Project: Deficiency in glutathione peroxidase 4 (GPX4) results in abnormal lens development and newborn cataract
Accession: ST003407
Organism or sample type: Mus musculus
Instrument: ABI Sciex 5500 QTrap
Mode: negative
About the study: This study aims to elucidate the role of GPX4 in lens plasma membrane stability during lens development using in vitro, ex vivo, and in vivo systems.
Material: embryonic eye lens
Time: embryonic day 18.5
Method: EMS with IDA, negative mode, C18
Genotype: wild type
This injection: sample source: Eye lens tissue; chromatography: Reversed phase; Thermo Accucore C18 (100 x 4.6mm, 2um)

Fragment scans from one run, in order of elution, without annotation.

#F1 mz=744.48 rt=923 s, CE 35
254.64[68];
280.60[100];
282.82[15];
308.55[28];
334.48[8];
392.58[3];
479.93[17];
505.73[15];
551.46[7];
600.48[13];
616.65[5];
664.66[5];
665.01[30];
684.58[17];
744.39[67]

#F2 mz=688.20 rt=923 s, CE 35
333.50[34];
342.40[48];
348.12[52];
367.44[34];
375.48[41];
392.64[28];
395.40[28];
414.48[41];
415.27[34];
433.42[28];
451.46[31];
479.09[41];
487.56[72];
517.78[48];
523.54[28];
547.56[41];
587.54[28];
603.47[79];
607.66[45];
627.63[93];
647.71[52];
667.55[100]

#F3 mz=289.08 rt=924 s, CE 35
130.10[9];
132.47[8];
136.23[13];
152.52[9];
164.33[20];
168.24[11];
172.41[10];
184.37[17];
188.21[5];
202.15[4];
204.31[36];
220.45[9];
222.72[9];
224.38[7];
226.68[11];
228.53[55];
240.57[13];
242.45[9];
248.45[100];
268.26[36]

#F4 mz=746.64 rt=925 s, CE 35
254.63[100];
282.61[34];
330.34[8];
342.60[8];
372.48[18];
400.38[13];
417.50[8];
424.20[8];
435.89[17];
442.62[11];
470.53[11];
474.35[8];
486.36[18];
502.52[22];
507.84[31];
522.57[12];
546.65[15];
550.90[8];
626.58[20];
686.55[13];
726.41[10];
746.29[60]

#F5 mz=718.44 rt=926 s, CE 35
254.58[100];
255.21[10];
280.75[15];
340.42[8];
376.33[9];
386.52[15];
401.46[8];
438.57[10];
450.59[10];
453.72[15];
459.36[10];
474.84[38];
476.54[15];
479.78[37];
532.46[13];
534.51[19];
550.54[15];
572.58[9];
589.65[10];
617.63[41];
650.57[15];
718.19[67]

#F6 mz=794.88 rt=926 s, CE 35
330.78[31];
331.47[39];
332.68[26];
461.82[23];
464.62[39];
466.74[35];
480.09[36];
482.40[44];
510.53[26];
522.33[26];
528.49[30];
530.48[25];
536.68[33];
570.45[39];
588.61[35];
608.56[25];
674.53[40];
690.76[26];
734.76[35];
754.75[25];
774.71[78];
794.72[100]

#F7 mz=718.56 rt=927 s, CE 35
254.59[100];
308.64[7];
384.48[5];
386.43[7];
393.24[5];
395.40[8];
404.41[18];
430.54[7];
454.44[9];
472.56[7];
479.80[14];
494.54[18];
510.36[8];
528.47[9];
532.65[8];
548.64[7];
554.35[18];
598.51[5];
618.46[8];
638.64[6];
658.92[5];
718.34[42]

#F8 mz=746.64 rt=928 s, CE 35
254.76[100];
281.68[23];
282.60[25];
283.56[25];
362.52[16];
366.69[32];
388.94[27];
392.40[49];
398.53[42];
402.26[16];
404.57[16];
414.49[21];
418.22[25];
424.37[25];
426.36[21];
430.32[37];
462.53[22];
482.31[18];
502.57[18];
542.40[23];
626.60[22];
686.58[19]

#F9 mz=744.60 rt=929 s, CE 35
254.45[80];
280.46[100];
282.78[8];
318.58[8];
328.42[8];
374.34[19];
376.27[8];
380.64[9];
402.15[18];
420.41[10];
466.66[10];
469.46[18];
478.74[32];
479.68[48];
505.93[11];
522.52[16];
532.61[8];
564.62[10];
684.57[12];
724.66[15];
744.26[18];
744.70[24]

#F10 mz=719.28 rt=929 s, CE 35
254.57[100];
322.18[26];
332.28[26];
333.19[33];
340.54[35];
342.84[42];
364.51[23];
378.44[26];
406.35[24];
410.16[23];
416.40[27];
454.52[60];
466.38[18];
472.71[26];
474.57[27];
480.62[22];
534.49[44];
574.55[51];
618.64[26];
638.69[85];
678.77[26];
718.96[55]

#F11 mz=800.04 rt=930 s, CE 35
310.63[41];
321.74[17];
331.45[14];
336.69[11];
337.56[11];
345.76[19];
377.47[23];
397.68[10];
402.39[10];
507.63[11];
543.39[12];
555.49[15];
565.45[19];
615.31[11];
639.68[11];
679.76[16];
699.70[14];
713.76[11];
736.08[13];
739.76[35];
779.74[24];
800.44[100]

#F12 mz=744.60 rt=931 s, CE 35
254.57[23];
280.56[100];
281.87[13];
282.58[8];
324.59[15];
332.39[4];
342.36[5];
396.51[9];
422.52[10];
444.39[10];
458.57[4];
470.93[6];
479.75[16];
480.33[15];
498.63[5];
505.77[12];
506.54[10];
568.68[7];
624.62[17];
664.58[5];
724.66[16];
744.29[62]

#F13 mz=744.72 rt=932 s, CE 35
254.61[47];
255.35[23];
280.64[100];
282.71[29];
346.59[7];
350.36[16];
390.56[15];
452.18[20];
460.40[8];
461.66[10];
474.28[7];
476.42[14];
479.73[24];
490.58[9];
505.89[8];
508.65[10];
518.46[8];
530.46[8];
540.46[21];
644.66[23];
724.90[14];
744.94[18]

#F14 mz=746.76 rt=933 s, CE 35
254.65[46];
280.50[25];
282.52[24];
304.45[13];
335.04[15];
388.44[18];
434.41[14];
470.30[12];
480.39[16];
485.55[13];
502.50[31];
507.71[24];
522.51[16];
538.48[12];
542.57[51];
562.57[18];
582.60[14];
606.47[16];
686.67[17];
706.80[15];
726.72[15];
746.49[100]

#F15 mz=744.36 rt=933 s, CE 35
254.45[26];
280.67[100];
281.27[23];
282.45[16];
363.37[6];
433.44[3];
435.54[10];
447.75[8];
479.00[8];
479.86[23];
487.85[8];
604.46[4];
616.70[4];
663.84[3];
744.21[47]

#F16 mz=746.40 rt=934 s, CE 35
254.33[24];
254.74[71];
255.96[18];
280.50[11];
282.78[53];
305.91[18];
340.44[20];
358.49[12];
392.55[15];
411.29[13];
426.37[18];
435.72[17];
442.68[44];
461.77[53];
481.40[16];
507.96[40];
540.42[16];
578.51[19];
700.16[51];
706.80[30];
726.74[11];
746.42[100]

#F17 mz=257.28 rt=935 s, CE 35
154.25[100];
155.04[4];
170.17[3];
196.37[78];
197.24[11];
216.50[5];
228.11[4];
236.32[5];
238.44[22];
257.19[3]

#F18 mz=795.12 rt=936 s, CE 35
304.80[18];
308.24[26];
331.46[18];
342.36[24];
386.52[26];
410.52[27];
446.47[22];
472.43[31];
476.41[24];
490.48[30];
510.61[28];
530.51[30];
550.53[20];
584.32[20];
594.77[21];
601.08[53];
614.54[25];
630.60[29];
654.62[22];
674.60[33];
774.74[65];
794.97[100]

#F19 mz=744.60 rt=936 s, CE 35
254.89[80];
280.20[31];
280.67[100];
282.42[9];
282.84[39];
308.76[17];
330.26[7];
364.25[9];
366.95[60];
402.24[6];
432.68[24];
452.61[13];
454.53[14];
456.39[17];
462.44[11];
479.75[37];
505.90[14];
580.75[9];
604.46[17];
655.56[13];
656.53[9];
744.70[33]

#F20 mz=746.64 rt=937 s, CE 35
254.50[100];
280.65[14];
282.61[15];
310.51[16];
350.31[11];
380.42[8];
402.60[9];
404.25[7];
421.44[9];
424.40[13];
435.70[8];
442.35[8];
479.50[18];
481.61[8];
507.76[25];
516.48[12];
522.59[18];
580.66[9];
622.59[10];
666.57[11];
746.27[10];
746.77[35]

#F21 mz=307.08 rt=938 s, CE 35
128.16[18];
152.17[9];
154.65[15];
170.41[19];
172.31[16];
178.20[16];
182.32[31];
198.42[23];
202.33[44];
218.39[17];
220.16[26];
221.92[11];
222.66[16];
226.35[17];
238.28[26];
242.39[20];
246.55[40];
248.33[17];
260.50[18];
266.35[100];
266.96[31];
286.47[45]

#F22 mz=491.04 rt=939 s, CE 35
148.44[34];
300.61[33];
302.37[18];
306.40[65];
311.78[23];
318.24[42];
330.65[25];
342.45[42];
344.46[33];
354.48[19];
358.39[27];
366.59[82];
370.53[59];
376.46[19];
390.45[39];
404.08[19];
410.53[67];
430.30[100];
442.30[19];
450.36[70];
470.46[57];
472.56[23]

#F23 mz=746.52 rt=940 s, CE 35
242.54[12];
254.41[50];
254.83[26];
256.34[10];
281.50[31];
282.56[24];
336.54[38];
362.34[38];
376.37[14];
418.39[14];
440.50[24];
444.43[29];
452.37[36];
462.68[100];
472.56[19];
474.48[14];
476.49[19];
496.49[29];
498.62[19];
508.48[12];
538.51[19];
542.70[29]

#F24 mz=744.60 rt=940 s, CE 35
254.63[100];
255.55[6];
280.69[86];
281.88[8];
282.49[39];
308.62[10];
310.26[6];
322.34[6];
354.52[6];
398.34[10];
404.42[10];
428.42[11];
436.46[11];
478.74[14];
479.68[33];
480.36[10];
505.73[22];
540.57[20];
580.60[13];
624.57[13];
684.76[13];
724.62[14]

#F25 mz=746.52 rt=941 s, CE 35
254.12[15];
254.69[100];
255.76[14];
280.56[8];
282.61[26];
316.59[10];
364.55[15];
402.48[8];
424.20[9];
436.46[23];
481.74[9];
494.59[10];
502.42[9];
507.83[15];
522.57[25];
540.69[14];
562.35[17];
582.63[21];
622.61[10];
626.88[9];
746.14[28];
746.79[13]

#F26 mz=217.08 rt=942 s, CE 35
108.09[7];
110.18[34];
128.09[13];
131.95[26];
138.02[47];
148.47[20];
152.29[52];
155.04[26];
156.33[77];
160.28[11];
168.24[20];
176.33[24];
196.34[100];
198.24[7]

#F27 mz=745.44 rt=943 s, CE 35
254.73[77];
280.54[100];
281.91[23];
282.47[80];
322.26[40];
374.41[25];
383.58[27];
400.36[32];
428.21[40];
434.61[20];
472.52[43];
478.64[58];
479.62[27];
480.67[60];
518.47[20];
520.58[27];
533.29[23];
554.71[20];
578.76[30];
599.50[28];
725.64[37];
745.34[75]

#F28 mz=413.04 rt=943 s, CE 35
216.52[13];
222.37[11];
268.40[20];
280.31[12];
288.26[13];
292.56[16];
304.58[13];
306.53[64];
308.38[22];
308.84[13];
312.51[53];
316.52[18];
324.26[12];
328.39[38];
332.58[56];
344.45[26];
348.24[13];
352.39[94];
354.24[13];
364.54[13];
372.37[100];
392.40[89]

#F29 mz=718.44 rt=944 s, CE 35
254.74[100];
297.89[5];
316.32[7];
322.60[19];
334.56[29];
342.50[9];
360.58[8];
363.52[4];
364.43[50];
373.32[7];
376.50[14];
392.57[14];
405.42[7];
415.37[5];
424.34[9];
462.35[25];
473.55[16];
482.40[5];
486.96[8];
538.38[12];
580.66[11];
718.28[15]

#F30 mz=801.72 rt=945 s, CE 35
254.51[17];
301.32[15];
308.79[17];
334.65[11];
337.72[18];
352.63[7];
425.42[7];
464.35[6];
481.68[11];
492.43[7];
502.13[7];
517.32[9];
530.50[10];
537.57[11];
585.30[13];
592.73[9];
619.56[6];
633.84[19];
673.65[6];
741.26[14];
761.44[16];
801.43[100]

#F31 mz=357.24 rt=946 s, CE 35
120.36[9];
160.38[11];
198.20[18];
222.49[7];
228.18[15];
230.34[7];
232.32[21];
242.67[9];
246.85[12];
248.28[14];
268.80[8];
273.03[14];
276.36[25];
288.39[8];
296.41[34];
310.48[18];
312.65[8];
316.44[100];
317.26[9];
328.33[10];
336.43[81];
338.40[16]

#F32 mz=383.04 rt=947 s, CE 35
198.53[14];
218.39[10];
228.48[14];
230.26[18];
236.30[12];
238.45[14];
258.61[14];
262.48[9];
276.47[12];
278.53[12];
298.37[25];
299.66[18];
302.45[55];
314.55[14];
316.47[12];
322.52[77];
324.81[11];
336.61[10];
338.29[14];
342.43[71];
354.34[16];
362.42[100]

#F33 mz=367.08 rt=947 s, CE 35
178.60[10];
190.51[8];
202.28[25];
204.24[12];
216.25[14];
222.36[15];
234.55[16];
236.55[8];
242.39[38];
282.37[22];
286.32[11];
298.56[20];
305.76[8];
306.60[76];
307.46[8];
318.58[16];
319.75[10];
326.41[73];
338.64[9];
346.41[100];
348.36[12];
367.37[10]

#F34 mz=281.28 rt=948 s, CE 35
128.28[9];
142.85[5];
148.21[7];
150.31[11];
154.23[11];
172.12[6];
174.42[15];
180.38[4];
192.33[5];
195.12[4];
196.24[15];
204.13[8];
206.91[6];
212.46[8];
216.65[11];
220.39[100];
232.36[17];
236.33[6];
240.49[49];
260.40[49];
281.11[4];
281.52[18]

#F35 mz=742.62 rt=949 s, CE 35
280.61[100];
306.74[6];
368.59[5];
371.16[7];
378.39[8];
416.31[8];
457.32[5];
459.72[5];
477.73[17];
478.43[8];
518.55[5];
532.56[8];
538.66[8];
542.36[6];
596.21[15];
618.50[7];
622.56[10];
662.85[9];
682.66[8];
702.68[13];
722.63[9];
742.68[33]

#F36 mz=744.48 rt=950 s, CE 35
254.51[40];
280.60[100];
282.59[18];
334.46[4];
338.40[6];
358.68[16];
360.51[9];
378.38[4];
395.55[3];
479.76[23];
488.52[4];
505.70[19];
644.59[5];
696.93[4];
744.47[64]

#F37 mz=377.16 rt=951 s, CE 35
164.40[7];
184.88[7];
204.42[9];
230.48[6];
232.41[21];
242.37[10];
268.36[16];
272.58[17];
288.46[8];
292.32[8];
296.51[28];
308.37[21];
312.89[10];
316.36[100];
316.90[17];
317.64[26];
328.53[19];
336.23[80];
348.66[6];
356.50[95];
358.08[6];
358.92[10]

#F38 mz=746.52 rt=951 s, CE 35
254.49[95];
280.68[27];
282.63[100];
356.55[16];
388.54[21];
435.68[35];
462.31[22];
502.53[15];
507.81[68];
514.58[25];
520.40[15];
522.61[15];
536.52[15];
542.55[17];
566.52[25];
582.72[24];
596.28[22];
642.96[16];
666.60[31];
686.70[22];
726.60[30];
746.31[95]

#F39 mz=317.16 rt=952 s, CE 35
112.10[9];
148.02[10];
170.40[12];
172.27[20];
188.54[13];
192.30[25];
199.08[9];
204.38[13];
210.34[15];
212.41[26];
214.24[16];
216.30[15];
228.44[21];
232.33[100];
248.20[10];
248.61[14];
252.39[22];
256.44[74];
274.26[72];
276.41[61];
296.41[58];
317.39[16]

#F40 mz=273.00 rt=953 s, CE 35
108.29[5];
126.25[8];
148.20[10];
154.22[14];
164.28[11];
166.20[11];
168.32[37];
180.39[18];
184.56[19];
188.19[9];
192.96[12];
204.26[18];
208.15[6];
208.71[14];
212.05[10];
212.54[31];
224.45[16];
228.43[6];
229.02[5];
232.03[6];
232.56[31];
252.38[100]

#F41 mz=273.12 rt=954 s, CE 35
134.22[7];
151.08[9];
166.42[7];
168.49[24];
170.22[11];
180.39[17];
181.32[11];
184.20[15];
186.39[20];
188.38[34];
192.33[17];
198.39[11];
200.43[7];
202.36[10];
204.21[9];
208.21[29];
212.49[32];
224.27[14];
226.52[12];
228.38[11];
232.42[100];
252.23[59]

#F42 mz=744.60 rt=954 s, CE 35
254.29[42];
254.87[15];
280.56[100];
281.62[6];
282.62[21];
318.24[7];
328.35[15];
338.64[6];
344.38[9];
356.28[11];
368.40[13];
374.30[12];
398.52[11];
426.12[6];
430.26[6];
461.71[6];
479.90[12];
500.55[7];
560.52[12];
604.50[11];
608.81[6];
744.74[14]

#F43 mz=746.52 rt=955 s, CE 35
254.68[70];
280.67[66];
282.49[80];
306.60[32];
327.41[18];
366.17[11];
384.43[11];
390.66[11];
404.07[20];
417.64[25];
458.32[25];
462.50[36];
492.60[32];
496.63[11];
507.94[18];
553.49[18];
582.41[32];
600.51[11];
602.61[11];
666.63[11];
686.50[14];
746.32[100]

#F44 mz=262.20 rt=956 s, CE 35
125.40[11];
154.21[37];
155.20[100];
156.67[12];
158.22[32];
173.47[25];
174.17[11];
178.31[21];
181.06[13];
185.31[7];
197.02[29];
199.44[7];
201.43[34];
202.79[5];
204.43[20];
213.42[58];
214.65[16];
215.39[45];
221.44[96];
233.09[5];
241.37[37];
242.28[11]

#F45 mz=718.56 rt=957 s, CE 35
254.62[100];
255.76[22];
282.62[7];
392.40[14];
400.46[6];
406.30[7];
426.37[14];
433.79[25];
454.41[8];
464.49[5];
470.69[11];
474.51[8];
481.35[6];
494.28[8];
514.56[18];
523.56[5];
534.54[8];
578.83[6];
658.84[12];
678.58[5];
698.70[8];
718.52[73]

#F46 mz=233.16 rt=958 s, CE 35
128.30[19];
130.92[19];
164.38[89];
172.59[19];
186.61[67];
188.48[43];
192.34[40];
204.34[56];
204.83[13];
212.38[100];
213.84[19];
233.52[22]

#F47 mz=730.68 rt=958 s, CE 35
254.60[16];
332.76[19];
360.78[17];
382.39[19];
396.36[22];
426.41[73];
430.35[25];
446.48[46];
473.76[16];
480.17[16];
491.79[75];
495.37[22];
506.43[19];
522.61[36];
528.60[57];
530.64[19];
606.56[46];
650.71[25];
670.64[32];
690.77[44];
710.70[36];
730.63[100]

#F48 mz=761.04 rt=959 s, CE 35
304.55[17];
378.36[13];
390.62[26];
391.70[28];
404.67[52];
409.71[14];
470.60[18];
476.48[17];
496.65[17];
504.48[19];
516.47[25];
534.69[31];
536.55[16];
576.57[23];
580.42[17];
620.81[34];
660.65[24];
680.73[25];
700.71[21];
715.27[100];
740.79[29];
760.75[45]

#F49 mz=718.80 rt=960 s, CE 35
254.62[100];
304.46[28];
332.24[23];
356.51[29];
402.51[21];
426.41[28];
443.50[25];
448.44[23];
454.41[45];
474.38[26];
486.55[28];
488.41[26];
514.47[35];
518.58[33];
534.47[25];
554.45[35];
558.52[37];
618.57[30];
650.73[21];
658.56[26];
698.95[43];
718.82[50]

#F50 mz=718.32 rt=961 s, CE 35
254.70[100];
308.44[6];
310.41[7];
376.55[7];
381.42[12];
425.52[10];
426.36[10];
427.45[10];
444.41[8];
450.48[10];
479.71[11];
494.62[6];
513.94[12];
522.51[9];
585.96[7];
598.47[7];
613.67[7];
638.73[13];
658.47[8];
677.56[10];
697.66[7];
718.21[72]

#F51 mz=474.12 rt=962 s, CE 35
186.43[16];
305.65[21];
307.46[18];
309.57[36];
317.31[24];
325.48[40];
329.39[52];
343.59[17];
345.34[45];
345.96[19];
349.41[64];
365.64[20];
367.49[28];
369.46[30];
373.44[24];
385.53[20];
393.38[68];
413.46[83];
425.44[24];
427.40[17];
433.38[94];
453.41[100]

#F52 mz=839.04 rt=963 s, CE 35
358.42[12];
442.38[14];
464.76[100];
514.43[17];
548.49[15];
552.49[20];
574.50[13];
594.61[26];
612.58[19];
614.70[12];
630.67[14];
652.60[12];
654.70[16];
672.71[11];
674.67[11];
678.71[20];
694.71[13];
698.63[12];
718.72[21];
798.81[22];
818.84[23];
838.79[30]

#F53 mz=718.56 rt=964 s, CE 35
254.68[100];
255.70[19];
310.49[13];
312.53[8];
334.42[8];
404.61[14];
416.50[8];
440.50[23];
444.36[13];
454.60[13];
479.70[20];
494.48[12];
514.54[9];
534.59[11];
550.54[8];
554.64[11];
578.66[16];
618.48[8];
638.68[8];
658.60[12];
698.68[16];
718.49[71]

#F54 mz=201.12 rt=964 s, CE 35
138.18[8];
155.30[39];
156.35[95];
173.30[13];
180.23[100];
184.13[5]

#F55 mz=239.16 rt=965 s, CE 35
110.73[8];
134.19[9];
137.38[5];
142.22[5];
150.33[13];
153.36[8];
154.34[52];
155.06[5];
170.75[26];
171.12[4];
176.76[11];
178.48[19];
190.29[32];
194.52[100];
196.44[59];
198.24[30];
210.15[9];
218.28[37];
222.56[13]

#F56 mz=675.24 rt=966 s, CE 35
318.60[92];
334.54[93];
354.53[37];
410.43[54];
424.26[46];
430.42[62];
440.50[40];
442.28[38];
450.46[100];
468.62[54];
470.51[73];
474.52[63];
486.62[45];
490.51[91];
494.49[49];
510.59[77];
514.65[54];
546.42[51];
550.48[41];
594.66[51];
614.56[75];
654.69[53]

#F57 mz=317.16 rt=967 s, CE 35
112.43[33];
116.30[19];
130.20[11];
158.04[9];
188.46[10];
192.21[17];
198.13[9];
204.50[11];
208.40[10];
212.36[25];
216.49[30];
232.36[100];
248.50[27];
252.26[23];
256.50[25];
258.24[14];
272.43[19];
273.36[11];
274.25[79];
276.36[65];
296.40[44];
317.31[25]

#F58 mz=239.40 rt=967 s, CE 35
130.32[7];
132.05[4];
146.28[5];
150.15[5];
150.75[12];
154.36[37];
166.61[12];
170.28[7];
175.08[16];
178.33[21];
179.10[10];
194.40[100];
195.22[11];
196.56[56];
197.64[6];
198.43[27];
218.32[33];
219.28[7];
239.43[63]

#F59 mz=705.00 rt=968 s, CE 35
303.53[42];
378.45[16];
380.52[23];
382.32[18];
402.21[23];
414.21[17];
460.47[19];
466.35[35];
474.51[31];
478.61[19];
480.55[19];
484.55[17];
510.68[64];
518.49[19];
540.49[58];
584.73[61];
604.46[26];
624.53[29];
636.71[19];
644.62[51];
664.57[22];
704.65[100]

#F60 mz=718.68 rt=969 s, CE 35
254.60[100];
255.66[14];
336.34[12];
364.48[12];
402.38[12];
428.40[18];
442.42[12];
450.39[11];
479.66[13];
494.42[10];
512.52[10];
514.33[15];
538.53[18];
554.57[11];
578.54[13];
598.64[10];
618.65[13];
658.58[13];
678.73[21];
698.81[23];
718.29[25];
718.77[25]

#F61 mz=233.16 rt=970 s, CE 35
116.38[19];
128.32[35];
130.17[12];
164.35[77];
168.76[25];
185.52[21];
186.47[68];
192.38[16];
204.50[83];
212.30[100]

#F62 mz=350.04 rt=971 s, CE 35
112.40[13];
201.19[18];
202.49[11];
204.98[9];
215.64[11];
219.71[11];
225.44[13];
241.43[21];
243.88[19];
244.99[11];
245.57[9];
249.38[50];
263.33[9];
281.28[25];
289.48[49];
301.57[35];
303.36[8];
304.30[8];
309.48[100];
311.43[14];
321.58[11];
329.42[71]

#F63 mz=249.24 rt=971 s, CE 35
110.40[11];
112.35[53];
122.10[11];
136.41[14];
144.52[14];
154.34[35];
164.50[30];
177.54[21];
180.41[33];
184.23[14];
188.35[19];
203.28[26];
204.54[51];
204.98[9];
208.36[53];
220.66[25];
228.43[100];
249.27[51]
